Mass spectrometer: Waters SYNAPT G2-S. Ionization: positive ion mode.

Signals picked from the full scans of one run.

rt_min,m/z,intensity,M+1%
3.50,459.7652,2.2e2,-
3.56,192.9482,1.3e3,-
3.56,209.9325,6.6e2,-
3.56,217.8935,4.3e2,-
3.56,192.9386,3.8e2,-
3.56,235.8761,3.6e2,-
3.56,222.9087,3.3e2,-
3.56,303.8834,3.2e2,-
3.56,179.9195,2.4e2,-
3.64,357.8424,9.3e2,-
3.64,241.8835,8.3e2,-
3.64,141.9833,5.7e2,-
3.64,280.8698,3.9e2,-
3.64,225.9135,3.9e2,-
3.64,185.8841,3.6e2,-
3.64,461.7698,3.3e2,-
3.64,314.8487,3.1e2,-
3.64,156.9626,3.0e2,-
3.64,127.0391,2.9e2,-
3.64,353.8331,2.8e2,-
3.64,297.8329,2.5e2,-
3.64,509.7441,2.3e2,-
3.69,245.8879,5.7e2,-
3.69,270.9021,3.6e2,-
3.69,394.7862,3.4e2,-
3.69,377.8526,3.2e2,-
3.69,309.8521,2.5e2,-
3.69,464.0786,1.7e2,-
3.77,247.8864,4.8e2,-
3.77,348.8884,4.6e2,-
3.77,141.0721,3.5e2,-
3.77,226.8990,3.4e2,-
3.77,428.8732,3.3e2,-
3.77,407.7870,3.2e2,-
3.77,308.8574,3.2e2,-
3.77,263.8698,3.1e2,-
3.77,325.8663,3.0e2,-
3.77,355.8052,2.9e2,-
3.77,477.7808,2.8e2,-
3.77,484.7574,2.7e2,-
3.77,363.8154,2.6e2,-
3.77,213.9223,2.4e2,-
3.77,461.7774,2.4e2,-
3.83,334.8213,5.7e2,-
3.83,375.8485,5.1e2,-
3.83,447.8116,4.4e2,-
3.83,386.8035,3.9e2,-
3.83,203.0527,3.7e2,-
3.83,349.8519,2.5e2,-
3.83,165.9225,2.3e2,-
3.83,469.7577,2.2e2,-
3.89,140.9602,8.1e2,-
3.89,341.8393,3.8e2,-
3.89,324.8373,3.2e2,-
3.89,217.8909,3.1e2,-
3.89,202.9288,2.7e2,-
3.89,456.7595,2.6e2,-
3.89,206.9485,2.4e2,-
3.89,371.8273,2.3e2,-
3.89,103.9559,2.3e2,-
3.97,173.8697,3.9e2,-
3.97,328.8781,3.4e2,-
3.97,152.9222,3.3e2,-
3.97,412.7996,3.3e2,-
3.97,389.8177,3.0e2,-
3.97,302.8907,2.9e2,-
3.97,317.8154,2.7e2,-
3.97,259.1432,2.2e2,-
3.97,264.8981,2.2e2,-
4.03,245.8937,8.2e2,-
4.03,290.8543,7.4e2,-
4.03,382.8344,2.2e2,-
4.03,323.8366,1.8e2,-
4.10,126.9720,5.3e2,-
4.10,114.9702,4.9e2,-
4.10,297.8742,4.6e2,-
4.10,305.8654,3.9e2,-
4.10,332.9460,3.5e2,-
4.10,367.7994,3.5e2,-
4.10,368.8361,3.3e2,-
4.10,194.9364,3.1e2,-
4.10,198.9406,2.9e2,-
4.10,315.8491,2.9e2,-
4.10,179.0639,2.7e2,-
4.10,400.8057,2.5e2,-
4.10,409.8219,2.4e2,-
4.10,199.1825,2.3e2,-
4.16,229.1386,3.8e2,-
4.16,226.9033,3.1e2,-
4.16,318.8629,2.8e2,-
4.16,408.7874,2.6e2,-
4.16,299.8317,2.5e2,-
4.16,169.9339,2.5e2,-
4.16,283.8857,2.4e2,-
4.24,308.8676,9.0e2,-
4.24,219.8977,7.4e2,-
4.24,396.7914,7.3e2,-
4.24,157.8974,4.9e2,-
4.24,262.9234,4.3e2,-
4.24,202.8932,3.4e2,-
